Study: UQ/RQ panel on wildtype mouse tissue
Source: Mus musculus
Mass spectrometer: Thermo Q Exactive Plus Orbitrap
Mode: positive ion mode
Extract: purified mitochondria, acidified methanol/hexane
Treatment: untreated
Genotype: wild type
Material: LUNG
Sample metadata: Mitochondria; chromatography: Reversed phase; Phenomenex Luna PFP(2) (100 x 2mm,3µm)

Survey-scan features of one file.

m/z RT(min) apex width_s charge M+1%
712.584 4.55 1.1e5 7 1 72
815.675 4.55 9.1e4 4 - -
893.713 4.55 8.8e4 7 - -
871.716 4.55 8.7e4 4 - -
814.650 4.55 7.6e4 13 - -
756.628 4.55 7.5e4 8 - -
794.701 4.55 7.1e4 7 1 52
818.636 4.55 7.1e4 4 - -
911.722 4.55 7.0e4 6 1 68
622.581 4.55 7.0e4 12 - -
894.738 4.55 7.0e4 6 - -
852.713 4.55 6.9e4 6 - -
645.341 4.55 6.9e4 4 - -
923.751 4.55 6.8e4 7 1 80
922.758 4.55 6.6e4 4 - -
827.676 4.55 6.6e4 6 - -
859.683 4.55 6.0e4 11 - -
872.756 4.55 6.0e4 4 - -
741.604 4.55 5.3e4 6 - -
641.472 4.56 5.9e5 2 - -
714.589 4.56 3.5e5 3 - -
772.601 4.56 1.9e5 5 1 54
719.540 4.56 1.4e5 10 - -
796.616 4.56 1.2e5 2 - -
728.603 4.56 1.2e5 7 - -
770.610 4.56 1.1e5 4 1 72
752.662 4.56 9.8e4 9 1 51
808.696 4.56 9.6e4 6 - -
858.669 4.56 8.7e4 11 - -
729.615 4.56 8.0e4 8 - -
750.659 4.56 7.9e4 10 - -
918.738 4.56 7.2e4 7 - -
740.621 4.56 7.0e4 8 - -
826.681 4.56 6.9e4 10 - -
708.634 4.56 6.9e4 10 1 51
678.596 4.56 6.4e4 12 - -
711.444 4.56 6.3e4 4 - -
914.727 4.56 6.0e4 4 - -
839.657 4.56 5.6e4 7 - -
616.470 4.56 5.3e4 4 - -
840.674 4.56 5.3e4 6 - -
603.537 4.57 2.1e5 7 1 53
786.611 4.57 1.5e5 8 1 67
610.620 4.57 1.2e5 3 1 46
838.629 4.57 8.3e4 6 - -
866.733 4.57 7.0e4 7 - -
952.775 4.57 6.6e4 7 - -
910.749 4.57 6.0e4 6 - -
664.596 4.57 5.3e4 2 - -
679.450 4.58 1.0e6 3 - -
696.476 4.58 9.2e5 3 1 46
724.509 4.58 5.3e5 3 - -
623.388 4.58 5.2e5 3 - -
621.408 4.58 3.0e5 4 1 47
939.831 4.58 2.6e5 6 1 68
661.437 4.58 1.9e5 3 1 49
678.468 4.58 1.2e5 4 - -
638.434 4.58 1.2e5 4 - -
628.489 4.58 1.0e5 4 - -
706.625 4.58 7.0e4 7 1 72
710.646 4.58 6.0e4 5 - -
764.678 4.59 7.6e4 6 - -
941.855 4.59 5.6e4 3 - -
647.460 4.60 5.1e6 2 1 46
692.517 4.60 8.0e5 2 1 49
665.484 4.60 2.7e5 5 - -
720.537 4.60 2.5e5 4 - -
669.440 4.60 2.0e5 2 1 46
746.556 4.60 6.9e4 3 - -
650.606 4.60 5.7e4 6 - -
668.614 4.60 5.5e4 4 1 40
735.525 4.60 5.3e4 2 - -
961.803 4.61 1.6e5 4 1 60
611.457 4.61 1.2e5 4 - -
960.776 4.61 1.0e5 6 - -
812.632 4.61 9.8e4 4 - -
640.579 4.61 7.3e4 3 - -
741.461 4.62 1.9e5 4 1 49
662.600 4.62 1.1e5 4 - -
822.717 4.62 8.2e4 4 1 46
780.651 4.62 8.2e4 4 - -
722.652 4.62 6.8e4 4 - -
600.574 4.62 6.6e4 4 - -
868.746 4.62 5.7e4 5 - -
631.575 4.62 5.7e4 3 - -
908.751 4.62 5.5e4 10 - -
869.729 4.62 5.4e4 4 - -
644.598 4.63 3.6e5 3 - -
626.589 4.63 3.5e5 3 1 43
645.610 4.63 1.7e5 2 - -
614.546 4.63 6.6e4 3 - -
619.576 4.63 5.2e4 6 - -
636.557 4.64 3.2e5 2 - -
615.495 4.64 1.7e5 3 - -
610.535 4.64 1.7e5 4 - -
612.614 4.64 1.5e5 16 1 46
642.511 4.64 1.5e5 4 - -
615.580 4.64 7.3e4 4 1 35
734.553 4.64 6.7e4 6 - -
611.547 4.64 6.2e4 2 - -
631.459 4.64 5.8e4 4 - -
669.411 4.64 5.5e4 2 - -
916.747 4.65 1.2e5 4 - -
649.434 4.65 1.0e5 7 - -
778.688 4.65 9.7e4 7 - -
614.631 4.65 7.6e4 8 - -
634.453 4.65 6.5e4 9 - -
791.548 4.65 5.4e4 10 - -
788.608 4.65 5.3e4 2 - -
697.472 4.65 5.3e4 4 - -
926.787 4.65 5.2e4 6 - -
906.712 4.66 1.7e5 9 1 69
924.269 4.66 1.1e5 2 1 84
921.730 4.66 9.3e4 13 - -
920.726 4.66 8.8e4 12 - -
689.503 4.66 8.2e4 3 1 52
934.741 4.66 8.1e4 3 - -
872.711 4.66 6.5e4 6 - -
861.625 4.66 6.3e4 3 - -
623.386 4.67 5.0e5 3 1 39
625.476 4.67 2.4e5 4 1 44
892.692 4.67 1.4e5 7 - -
721.504 4.67 1.0e5 11 - -
676.609 4.67 6.8e4 7 - -
796.529 4.67 6.5e4 9 - -
837.574 4.69 2.4e5 5 - -
806.404 4.69 1.9e5 6 - -
662.892 4.69 9.1e4 5 - -
663.954 4.69 8.6e4 6 - -
663.454 4.70 1.7e8 4 1 46
680.479 4.70 4.3e7 5 1 47
708.510 4.70 1.3e7 7 1 49
685.434 4.70 8.1e6 5 1 46
736.541 4.70 6.4e6 5 1 53
607.391 4.70 6.2e6 4 1 41
663.688 4.70 1.1e6 4 1 46
792.602 4.70 7.7e5 6 1 64
663.153 4.70 3.7e5 4 1 53
752.527 4.70 2.8e5 8 - -
976.767 4.70 2.2e5 6 - -
663.088 4.70 1.9e5 4 1 54
681.287 4.70 1.2e5 5 - -
662.955 4.70 1.0e5 4 - -
713.437 4.70 9.6e4 4 - -
753.952 4.70 8.2e4 3 - -
664.823 4.70 7.4e4 5 - -
726.461 4.71 1.6e6 4 1 50
663.220 4.71 1.1e6 4 1 50
732.939 4.71 5.0e5 4 2 103
663.755 4.71 3.5e5 4 1 44
764.569 4.71 2.7e5 4 1 43
680.235 4.71 2.4e5 5 1 54
680.724 4.71 2.1e5 5 1 65
663.822 4.71 1.8e5 5 3 112
817.466 4.71 6.7e4 6 - -
691.418 4.71 6.2e4 3 - -
850.379 4.71 6.0e4 5 - -
701.408 4.72 6.4e6 4 1 48
762.556 4.72 6.3e5 7 1 53
704.399 4.72 3.2e5 5 - -
807.405 4.72 3.0e5 5 1 77
812.700 4.72 2.6e5 3 - -
797.379 4.72 2.0e5 6 - -
798.369 4.72 1.8e5 6 1 63
796.374 4.72 1.6e5 5 - -
706.498 4.72 1.2e5 6 - -
773.441 4.72 1.1e5 19 - -
766.377 4.72 1.0e5 5 - -
752.952 4.72 9.6e4 3 - -
633.418 4.72 9.5e4 4 - -
681.676 4.72 9.2e4 5 - -
708.767 4.72 9.1e4 6 - -
730.420 4.72 8.1e4 3 - -
819.590 4.72 8.1e4 5 - -
811.349 4.72 6.8e4 6 - -
606.391 4.72 5.8e4 5 - -
600.470 4.72 5.3e4 12 - -
750.521 4.73 1.3e6 8 1 51
836.570 4.73 4.0e5 6 - -
722.514 4.73 3.0e5 8 1 57
975.769 4.73 2.9e5 7 - -
774.562 4.73 1.3e5 6 1 78
893.701 4.73 1.3e5 7 - -
810.355 4.73 8.2e4 6 - -
642.371 4.73 7.7e4 83 - -
731.490 4.74 5.5e5 8 1 50
766.535 4.74 8.0e4 9 - -
788.613 4.74 6.6e4 8 - -
833.590 4.75 1.7e5 2 - -
647.459 4.75 1.3e5 2 - -
862.615 4.75 5.8e4 3 1 49
613.473 4.76 1.2e5 4 1 57
600.558 4.76 6.9e4 4 - -
633.583 4.76 6.8e4 4 1 43
658.612 4.76 6.7e4 3 - -
636.593 4.76 5.2e4 3 - -
690.626 4.77 1.2e5 5 1 59
784.667 4.77 7.6e4 4 - -
787.611 4.77 7.2e4 4 - -
783.656 4.77 5.3e4 7 - -
935.737 4.77 5.2e4 9 - -
794.699 4.77 5.2e4 10 - -
761.582 4.78 1.3e5 5 - -
756.639 4.78 1.1e5 5 1 68
785.671 4.78 7.1e4 5 - -
722.656 4.78 6.8e4 7 1 44
815.663 4.78 6.0e4 4 1 71
922.748 4.78 5.3e4 6 - -
869.712 4.78 5.2e4 23 - -
625.478 4.79 1.6e5 5 1 56
643.519 4.79 1.3e5 2 - -
603.525 4.79 1.3e5 11 1 48
638.570 4.79 1.2e5 4 - -
617.507 4.79 1.1e5 2 - -
748.681 4.79 8.9e4 5 1 49
658.500 4.79 6.6e4 5 - -
639.581 4.79 5.6e4 4 - -
841.698 4.79 5.3e4 4 - -
911.739 4.79 5.2e4 4 - -
628.604 4.80 2.7e6 3 1 47
602.588 4.80 3.7e5 7 - -
666.637 4.80 2.2e5 5 1 52
608.505 4.80 8.2e4 4 1 45
828.664 4.80 7.3e4 4 - -
941.730 4.80 6.1e4 6 1 70
611.603 4.80 6.0e4 4 - -
646.614 4.81 2.9e6 4 1 47
668.596 4.81 8.2e5 4 1 49
677.469 4.81 1.7e5 4 - -
694.494 4.81 1.2e5 5 - -
678.476 4.81 1.2e5 8 - -
615.579 4.81 9.7e4 8 - -
684.580 4.81 7.0e4 3 - -
740.503 4.81 6.2e4 4 - -
705.504 4.82 8.7e4 5 - -
642.591 4.82 8.4e4 4 1 50
703.536 4.82 6.9e4 6 - -
739.512 4.82 6.3e4 5 - -
698.591 4.82 5.4e4 5 - -
700.553 4.83 1.3e5 4 - -
744.602 4.83 1.0e5 2 - -
616.574 4.83 7.5e4 7 - -
672.615 4.83 6.2e4 6 1 48
679.465 4.83 6.0e4 8 - -
842.681 4.83 5.4e4 9 - -
672.519 4.83 5.2e4 10 1 45
644.497 4.83 5.2e4 294 1 45
620.599 4.84 4.6e5 6 1 45
627.490 4.84 2.8e5 3 - -
628.498 4.84 1.9e5 3 1 30
653.506 4.84 1.0e5 5 1 56
614.573 4.84 6.3e4 4 - -
848.744 4.84 6.1e4 6 1 44
624.606 4.84 5.3e4 16 - -
603.594 4.85 1.3e5 6 - -
738.531 4.86 1.3e5 6 - -
790.659 4.86 1.3e5 4 1 50
764.652 4.86 1.2e5 3 1 54
769.588 4.86 1.2e5 4 1 61
795.607 4.86 1.1e5 4 - -
704.644 4.86 1.0e5 2 1 52
836.571 4.86 8.6e4 6 - -
711.520 4.86 6.1e4 3 - -
640.612 4.86 5.6e4 4 - -
801.425 4.88 7.6e4 4 - -
802.427 4.89 9.8e4 4 1 70
998.291 4.93 1.7e5 4 1 78
660.616 4.93 1.5e5 5 1 51
686.643 4.94 5.4e4 4 - -
608.600 4.96 3.1e5 5 1 55
613.541 4.96 9.6e4 3 - -
911.720 4.96 5.3e4 14 - -
634.616 4.97 1.7e5 6 1 52
750.406 4.97 1.5e5 3 1 60
653.509 4.97 8.1e4 5 - -
647.459 4.97 6.4e4 3 - -
729.420 4.98 1.5e5 7 1 43
604.525 5.00 1.4e5 14 - -
678.640 5.00 6.1e4 4 1 44
909.707 5.00 5.6e4 10 - -
764.707 5.00 5.5e4 15 - -
610.186 5.01 3.5e6 4 1 57
631.114 5.01 1.3e5 4 1 61
616.594 5.02 1.9e5 8 1 45
727.578 5.03 2.7e5 4 1 59
772.627 5.03 1.5e5 4 - -
642.605 5.03 7.3e4 5 - -
610.627 5.04 6.1e5 14 1 43
603.523 5.04 3.5e5 14 - -
638.662 5.04 1.9e5 14 1 39
771.609 5.04 1.5e5 5 - -
745.597 5.04 1.2e5 4 - -
740.644 5.04 1.1e5 4 1 61
605.528 5.04 5.1e4 10 - -
612.612 5.05 1.9e5 46 1 37
766.661 5.05 1.7e5 5 1 53
792.678 5.05 1.4e5 4 1 62
797.631 5.05 1.2e5 6 1 57
674.637 5.05 9.0e4 7 1 57
648.630 5.07 3.3e6 6 1 46
630.619 5.07 2.1e6 6 1 48
670.612 5.07 4.9e5 7 1 50
741.525 5.07 7.7e4 6 - -
672.629 5.07 5.6e4 8 - -
883.696 5.07 5.4e4 14 - -
740.524 5.07 5.3e4 4 - -
652.637 5.10 9.8e4 17 1 43
633.638 5.10 6.0e4 6 - -
860.673 5.11 7.1e4 3 - -
771.655 5.11 5.9e4 4 - -
770.655 5.11 5.3e4 4 - -
622.615 5.12 9.6e5 4 1 46
604.606 5.12 6.9e5 4 1 45
644.598 5.12 1.6e5 5 1 43
698.561 5.12 1.5e5 4 - -
794.700 5.13 6.2e4 4 - -
912.733 5.14 5.5e4 4 1 81
867.663 5.15 1.1e5 2 1 83
928.731 5.15 8.8e4 5 1 73
669.539 5.16 5.5e4 4 - -
911.727 5.18 5.8e4 12 - -
825.658 5.20 6.5e4 4 - -
824.650 5.21 6.6e4 5 - -
662.648 5.25 5.5e4 8 1 59
624.631 5.27 1.4e5 7 1 41
644.623 5.27 7.5e4 6 1 49
636.631 5.28 4.1e5 6 1 45
618.620 5.28 2.7e5 6 1 49
658.614 5.29 6.0e4 6 1 60
655.602 5.30 9.2e4 6 - -
633.628 5.30 8.6e4 5 1 50
684.204 5.35 2.6e6 4 1 66
615.580 5.35 9.7e5 14 1 43
685.417 5.35 1.5e5 6 - -
705.132 5.35 1.0e5 4 1 64
634.455 5.35 7.4e4 298 - -
793.612 5.39 1.5e5 5 - -
794.615 5.39 1.2e5 4 1 54
726.596 5.40 1.5e5 4 - -
771.659 5.40 6.4e4 4 - -
647.421 5.41 1.0e5 4 1 52
895.727 5.41 1.0e5 19 1 62
869.720 5.41 9.2e4 14 1 57
676.663 5.41 7.2e4 8 1 47
891.687 5.41 6.1e4 7 - -
886.750 5.41 6.1e4 8 1 76
917.704 5.41 5.9e4 7 - -
628.376 5.43 2.3e5 6 1 45
631.546 5.43 9.9e4 13 - -
862.759 5.45 5.7e4 12 1 56
697.563 5.45 5.1e4 4 1 50
638.657 5.46 2.1e5 15 1 49
968.775 5.46 1.1e5 6 1 74
608.640 5.46 7.2e4 4 1 50
650.646 5.48 2.5e6 7 1 48
632.636 5.48 1.7e6 7 1 47
672.627 5.48 2.9e5 7 1 50
867.709 5.48 6.5e4 12 - -
888.773 5.48 6.3e4 10 - -
699.597 5.49 3.2e5 5 1 46
685.423 5.49 1.7e5 12 - -
614.626 5.49 1.6e5 28 - -
721.582 5.49 1.2e5 5 1 31
972.773 5.49 5.4e4 9 - -
893.719 5.50 9.7e4 11 - -
892.729 5.51 7.0e4 6 - -
897.721 5.51 5.8e4 7 - -
944.770 5.52 1.2e5 6 1 65
918.754 5.52 1.1e5 7 1 78
610.613 5.55 5.5e4 14 - -
795.630 5.59 2.2e5 5 1 62
817.608 5.59 1.3e5 5 1 66
833.582 5.59 1.0e5 4 1 59
752.512 5.59 5.4e4 250 - -
812.656 5.60 2.9e5 5 1 60
899.711 5.62 6.5e4 6 1 62
842.719 5.63 7.4e4 11 1 61
970.788 5.64 7.5e4 5 1 72
652.661 5.69 2.3e5 9 1 49
685.408 5.69 1.2e5 2 - -
893.705 5.69 9.9e4 12 - -
871.740 5.69 7.6e4 12 1 58
919.723 5.69 6.6e4 11 - -
664.653 5.70 9.4e4 9 1 46
615.586 5.71 8.0e4 44 - -
868.741 5.72 8.7e4 22 - -
646.655 5.72 5.3e4 8 - -
890.794 5.73 5.4e4 21 - -
647.422 5.74 1.3e5 5 1 48
869.729 5.74 7.9e4 30 - -
623.386 5.74 5.1e4 5 1 48
692.695 5.77 9.3e4 7 1 62
697.649 5.77 5.8e4 10 1 50
895.746 5.83 1.6e5 20 - -
915.677 5.84 7.5e4 9 - -
894.750 5.85 1.8e5 20 - -
899.711 5.85 7.3e4 9 1 63
946.786 5.86 2.0e5 7 1 72
967.708 5.87 7.0e4 6 1 72
951.743 5.87 6.8e4 6 1 76
